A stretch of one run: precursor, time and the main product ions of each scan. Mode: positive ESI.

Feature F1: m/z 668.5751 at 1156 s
productMz = [196.080, 200.126, 210.107, 211.109, 214.127, 228.132, 229.055, 314.176, 328.145, 329.096, 354.990, 414.218, 441.214, 442.274, 455.268, 459.227, 541.261, 542.275, 554.998, 555.265, 556.152, 556.390, 592.866, 607.054, 639.853, 640.315, 641.419, 655.279];
int = [198, 71, 999, 112, 140, 401, 99, 71, 85, 27, 33, 26, 167, 46, 124, 35, 355, 214, 47, 69, 64, 29, 39, 25, 30, 102, 47, 56];

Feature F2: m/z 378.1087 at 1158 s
productMz = [121.089, 129.138, 131.071, 135.101, 145.126, 155.016, 157.088, 159.079, 171.145, 185.121, 187.115, 197.097, 199.124, 211.144, 213.130, 223.111, 225.069, 243.200, 251.160, 253.188, 255.185, 281.240, 293.137, 295.203, 309.260, 311.351, 327.292, 361.287];
int = [127, 163, 247, 122, 343, 248, 360, 999, 932, 158, 115, 535, 242, 160, 252, 206, 135, 152, 351, 658, 356, 142, 221, 378, 607, 120, 141, 141];

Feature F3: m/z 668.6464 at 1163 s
productMz = [196.085, 210.128, 211.084, 214.185, 228.114, 229.141, 413.159, 414.201, 441.214, 442.177, 455.194, 459.047, 540.965, 541.253, 542.175, 555.181, 555.394, 556.355, 588.367, 607.626, 607.935, 632.930, 640.434, 654.301, 655.340, 656.442, 657.959, 667.037];
int = [183, 999, 151, 162, 197, 83, 46, 33, 158, 31, 94, 37, 56, 190, 91, 62, 28, 91, 25, 35, 27, 31, 51, 45, 60, 27, 52, 55];

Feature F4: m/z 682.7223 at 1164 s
productMz = [200.041, 210.122, 211.093, 228.090, 328.079, 427.109, 428.257, 455.241, 456.118, 471.089, 473.070, 515.086, 555.207, 555.427, 555.931, 577.203, 621.318, 625.192, 645.334, 654.223, 655.397, 665.271, 665.779, 666.278, 667.335, 668.405, 669.100, 676.685];
int = [122, 513, 74, 214, 39, 38, 49, 106, 44, 31, 44, 38, 147, 109, 33, 33, 45, 37, 47, 85, 33, 999, 64, 203, 39, 48, 44, 42];

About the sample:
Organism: Fungi
MS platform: amaZon X
Preparation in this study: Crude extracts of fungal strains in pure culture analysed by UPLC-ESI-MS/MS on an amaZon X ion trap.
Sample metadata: setting: root endosphere isolate; method: UPLC-ESI-MS/MS, amaZon X; material: crude extract of pure fungal culture
Data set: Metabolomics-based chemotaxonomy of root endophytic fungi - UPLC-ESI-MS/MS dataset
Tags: Endophytes, Fungi
MassIVE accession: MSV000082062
